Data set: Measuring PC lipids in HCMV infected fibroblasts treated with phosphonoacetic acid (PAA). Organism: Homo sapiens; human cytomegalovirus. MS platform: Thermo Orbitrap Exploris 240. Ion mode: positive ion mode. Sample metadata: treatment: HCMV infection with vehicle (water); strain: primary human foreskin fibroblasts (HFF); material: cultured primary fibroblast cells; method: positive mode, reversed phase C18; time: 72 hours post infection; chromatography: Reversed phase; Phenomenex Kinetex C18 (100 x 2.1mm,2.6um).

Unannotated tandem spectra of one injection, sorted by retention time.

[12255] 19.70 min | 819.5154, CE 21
  156.175: 1000
  296.769: 416
  813.871: 401
  624.889: 378
  445.651: 323
  233.733: 311

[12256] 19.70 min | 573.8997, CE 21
  128.113: 1000
  272.253: 972
  247.043: 963
  185.202: 959
  174.205: 943

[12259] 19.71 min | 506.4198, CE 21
  102.128: 1000
  116.107: 851
  239.938: 673
  333.811: 666
  155.940: 647
  315.692: 606
  73.917: 602

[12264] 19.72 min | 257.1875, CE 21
  257.188: 1000
  195.013: 23
  130.982: 16
  196.004: 10
  104.906: 9
  111.891: 9
  172.143: 9

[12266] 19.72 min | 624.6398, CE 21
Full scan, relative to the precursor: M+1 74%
  88.112: 1000
  624.635: 493
  565.568: 213
  221.084: 84
  169.861: 77
  239.095: 74
  188.141: 73
  195.194: 61

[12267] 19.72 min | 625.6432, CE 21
  88.112: 1000
  625.641: 758
  513.256: 529
  590.080: 224
  115.059: 176
  181.829: 172
  273.203: 172
  128.046: 164
  73.907: 153

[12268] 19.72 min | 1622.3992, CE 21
  1618.563: 1000
  624.874: 924
  1099.932: 889
  434.040: 789
  176.743: 725
  247.182: 715

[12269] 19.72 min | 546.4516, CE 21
  156.138: 1000
  229.080: 320
  105.940: 320
  450.458: 301
  82.063: 277

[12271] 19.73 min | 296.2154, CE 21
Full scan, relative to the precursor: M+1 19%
  296.215: 1000
  207.186: 403
  125.107: 212
  90.977: 12

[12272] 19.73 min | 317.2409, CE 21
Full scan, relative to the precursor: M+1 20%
  102.128: 1000
  56.982: 68
  169.972: 65
  269.128: 65
  95.043: 61

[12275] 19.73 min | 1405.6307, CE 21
  990.918: 1000
  681.818: 970
  738.794: 856

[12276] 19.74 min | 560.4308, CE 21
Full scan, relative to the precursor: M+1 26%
  170.154: 1000
  376.841: 459
  379.917: 435
  333.743: 420

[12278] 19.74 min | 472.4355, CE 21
  102.128: 1000
  328.101: 369
  337.189: 355
  179.041: 324
  391.097: 320
  118.986: 315
  393.377: 299
  138.915: 279

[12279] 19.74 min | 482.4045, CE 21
  363.790: 1000
  422.839: 455
  318.793: 273
  381.800: 257
  482.404: 207
  283.175: 199
  423.844: 155
  364.792: 113
  89.059: 96
  440.849: 91
  319.801: 89
  194.048: 50
  165.948: 48
  91.107: 46

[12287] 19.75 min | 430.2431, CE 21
  158.964: 1000
  430.243: 709
  60.081: 141
  98.984: 108
  360.028: 76
  69.879: 73
  271.723: 73
  232.179: 70

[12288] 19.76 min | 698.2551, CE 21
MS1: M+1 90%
  698.257: 1000
  221.085: 431
  202.089: 375
  102.128: 282
  239.095: 281
  158.964: 246
  369.124: 237
  336.116: 232
  225.042: 226
  517.768: 213
  383.084: 205
  507.527: 202
  440.174: 196
  161.134: 192
  223.869: 187

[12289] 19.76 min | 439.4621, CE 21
  97.002: 1000
  54.968: 886
  195.243: 816
  123.944: 794
  239.148: 784
  164.949: 754
  70.012: 744

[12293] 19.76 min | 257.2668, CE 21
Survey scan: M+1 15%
  257.267: 1000
  195.012: 17
  196.005: 17
  94.863: 10
  108.057: 10
  200.762: 10
  55.940: 9
  69.008: 9

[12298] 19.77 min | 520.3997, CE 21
  73.002: 1000
  100.892: 923
  139.915: 802
  107.086: 759

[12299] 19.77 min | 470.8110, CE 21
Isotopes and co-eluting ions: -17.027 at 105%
  203.085: 1000
  453.786: 288
  413.266: 257
  408.790: 242
  445.672: 219
  182.820: 215
  363.791: 205
  176.116: 202
  438.046: 179
  141.939: 179
  71.002: 169
  116.153: 168

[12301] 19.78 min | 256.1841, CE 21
  256.184: 1000
  194.009: 38
  125.107: 6
  157.079: 6

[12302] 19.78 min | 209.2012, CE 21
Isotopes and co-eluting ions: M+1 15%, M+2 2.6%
  209.201: 1000
  149.023: 37
  167.034: 6

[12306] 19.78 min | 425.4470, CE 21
  365.790: 1000
  383.802: 556
  266.637: 386
  119.400: 378
  213.337: 349
  136.400: 340
  255.419: 339
  97.592: 310
  55.394: 308
  95.160: 299
  155.266: 295

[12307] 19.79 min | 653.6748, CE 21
  88.112: 1000
  653.673: 250
  158.964: 181
  619.052: 169
  106.110: 162
  269.306: 162
  152.914: 162
  125.938: 160
  347.721: 157
  80.940: 154
  470.263: 154

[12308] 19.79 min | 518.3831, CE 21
  128.107: 1000
  478.684: 278
  404.098: 271
  227.835: 268

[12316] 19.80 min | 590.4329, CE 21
  102.128: 1000
  590.430: 311
  330.845: 247
  226.993: 182
  147.067: 169

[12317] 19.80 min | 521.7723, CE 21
  330.844: 1000
  521.771: 469
  67.972: 227
  426.442: 218
  378.194: 215
  314.360: 207
  363.990: 189
  167.028: 185

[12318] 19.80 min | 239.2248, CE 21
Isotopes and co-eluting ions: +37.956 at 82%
  102.128: 1000
  89.060: 99
  133.086: 93
  51.038: 80

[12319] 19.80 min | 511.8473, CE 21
  406.793: 1000
  133.086: 853
  212.018: 852
  316.956: 817
  482.510: 789
  342.793: 738
  201.993: 661

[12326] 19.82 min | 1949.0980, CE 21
  960.578: 1000
  166.800: 916
  529.745: 861
  997.887: 842
  509.825: 838
  541.997: 818
  341.099: 797
  332.113: 769

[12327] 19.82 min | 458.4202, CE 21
  138.904: 1000
  100.107: 974
  64.636: 950
  81.627: 899
  92.688: 881
  124.696: 872
  53.667: 855
  242.047: 854
  179.716: 844
  63.498: 806
  178.480: 804
  140.804: 771

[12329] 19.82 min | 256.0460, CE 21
  256.046: 1000
  194.009: 766

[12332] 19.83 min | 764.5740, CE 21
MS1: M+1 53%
  102.128: 1000
  764.575: 352

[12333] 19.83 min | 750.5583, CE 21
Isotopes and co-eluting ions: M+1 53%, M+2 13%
  88.112: 1000
  750.558: 527

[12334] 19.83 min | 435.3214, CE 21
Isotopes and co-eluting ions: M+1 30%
  435.325: 1000
  168.083: 235
  252.869: 228
  414.659: 222
  102.849: 199
  409.771: 198

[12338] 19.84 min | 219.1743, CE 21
  219.174: 1000
  166.213: 26
  177.091: 23
  163.803: 23
  90.904: 21
  187.188: 21

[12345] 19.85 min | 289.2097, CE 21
  88.112: 1000
  50.991: 126
  62.956: 120
  113.938: 102

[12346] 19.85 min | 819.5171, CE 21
  156.175: 1000
  534.509: 580
  88.020: 556
  321.295: 554
  433.524: 493
  109.891: 483

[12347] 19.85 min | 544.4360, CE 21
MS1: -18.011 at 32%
  227.083: 1000
  158.964: 688
  64.945: 667
  481.873: 599
  449.520: 558
  228.905: 543
  140.125: 541
  215.092: 522
  379.293: 519

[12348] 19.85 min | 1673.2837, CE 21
  864.266: 1000
  1646.142: 975
  155.709: 964
  864.370: 936
  831.192: 913
  431.683: 844
  257.512: 833
  396.157: 824
  370.818: 778

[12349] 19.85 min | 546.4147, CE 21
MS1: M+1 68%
  156.138: 1000
  341.705: 361
  282.283: 349
  108.014: 347
  68.975: 345
  380.343: 342
  72.045: 341
  282.996: 318

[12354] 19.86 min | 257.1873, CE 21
  257.188: 1000
  195.013: 17
  65.953: 7

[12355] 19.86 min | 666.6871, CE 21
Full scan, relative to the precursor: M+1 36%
  102.128: 1000
  666.689: 211
  565.566: 124
  645.003: 63
  640.500: 45

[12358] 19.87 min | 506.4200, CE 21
  116.107: 1000
  121.029: 514
  75.093: 442
  358.303: 415

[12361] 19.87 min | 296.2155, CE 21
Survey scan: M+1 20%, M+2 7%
  296.216: 1000
  207.186: 400
  125.107: 194
  90.977: 15

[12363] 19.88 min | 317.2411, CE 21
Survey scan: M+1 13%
  102.128: 1000
  221.954: 78
  268.711: 76
  230.868: 73
  179.957: 71
  290.928: 67
  216.880: 66

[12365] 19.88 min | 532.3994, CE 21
  142.123: 1000
  148.069: 225
  210.813: 207
  377.995: 196
  246.102: 190
  173.827: 183
  264.922: 173

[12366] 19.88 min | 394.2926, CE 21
  209.118: 1000
  150.026: 718
  149.023: 690
  394.297: 676
  151.028: 653
  173.924: 463
  262.096: 447
  131.853: 389
  198.944: 359

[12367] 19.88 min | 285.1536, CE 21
  285.153: 1000
  243.107: 587
  159.014: 479
  201.060: 411
  116.966: 313
  241.091: 197
  199.044: 94
  225.097: 71
  58.971: 70
  91.080: 67
  269.068: 67
  141.977: 66
  201.185: 63

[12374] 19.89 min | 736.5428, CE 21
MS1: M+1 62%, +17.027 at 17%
  736.542: 1000
  607.390: 107
  663.454: 106
  551.330: 72
  202.066: 42
  495.264: 39
  210.075: 29
  599.672: 28
  671.590: 27
  194.127: 26
  254.216: 26
  139.872: 23

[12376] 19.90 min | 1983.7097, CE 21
  459.339: 1000
  241.925: 899
  642.809: 881
  342.570: 872
  225.171: 857
  914.438: 813
  370.295: 720

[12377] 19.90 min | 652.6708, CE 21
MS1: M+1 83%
  88.112: 1000
  652.671: 466
  565.566: 99
  464.153: 80
  402.847: 73
  594.847: 66
  181.813: 65
  162.928: 65
  92.060: 65
  188.964: 62
  152.965: 60

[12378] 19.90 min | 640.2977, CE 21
  102.127: 1000
  112.969: 221
  388.773: 217
  593.457: 209
  302.356: 194
  542.509: 192

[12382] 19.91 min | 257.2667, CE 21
  257.267: 1000
  195.013: 29
  196.006: 17
  130.982: 11
  244.949: 9

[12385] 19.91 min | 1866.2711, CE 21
  1834.246: 1000
  311.733: 989
  351.801: 955
  225.537: 939
  1663.158: 923
  270.030: 892
  167.215: 884
  590.101: 817

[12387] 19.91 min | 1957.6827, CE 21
  885.268: 1000
  906.314: 999
  396.334: 985
  1740.176: 973
  569.305: 933
  626.279: 902
  365.377: 901
  454.247: 899
  992.460: 895
  408.374: 884

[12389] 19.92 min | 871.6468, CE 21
  209.201: 1000
  572.630: 151
  403.707: 147
  671.859: 144
  637.589: 140
  825.984: 137
  604.089: 133
  329.756: 133
  849.326: 133
  541.075: 127
  120.133: 122
  481.924: 121
  150.034: 120

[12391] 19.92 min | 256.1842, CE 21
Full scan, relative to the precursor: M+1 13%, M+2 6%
  256.184: 1000
  194.009: 38
  125.107: 7

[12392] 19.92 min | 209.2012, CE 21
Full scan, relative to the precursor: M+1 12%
  209.201: 1000
  149.023: 40
  167.034: 7

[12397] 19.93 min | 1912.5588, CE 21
  951.607: 1000
  276.385: 964
  179.835: 875
  271.954: 818
  382.867: 809
  241.388: 796
  360.727: 781
  337.229: 771
  188.256: 741

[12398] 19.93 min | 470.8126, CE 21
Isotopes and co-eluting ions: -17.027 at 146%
  470.813: 1000
  363.790: 836
  239.109: 796
  408.785: 788
  162.139: 778
  286.122: 739
  171.854: 644

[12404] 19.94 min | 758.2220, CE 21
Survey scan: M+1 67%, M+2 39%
  758.221: 1000
  299.061: 314
  359.028: 185
  281.051: 180
  415.036: 154
  355.072: 138
  429.088: 137
  149.045: 106
  503.105: 87
  341.019: 74
  225.044: 58
  221.085: 51
  239.096: 45
  628.068: 38
  167.057: 35
  264.252: 31

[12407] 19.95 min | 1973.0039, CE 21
  570.597: 1000
  1077.846: 937
  504.722: 919
  549.046: 910
  1627.588: 884
  624.852: 876
  373.610: 863
  204.726: 839
  155.532: 777
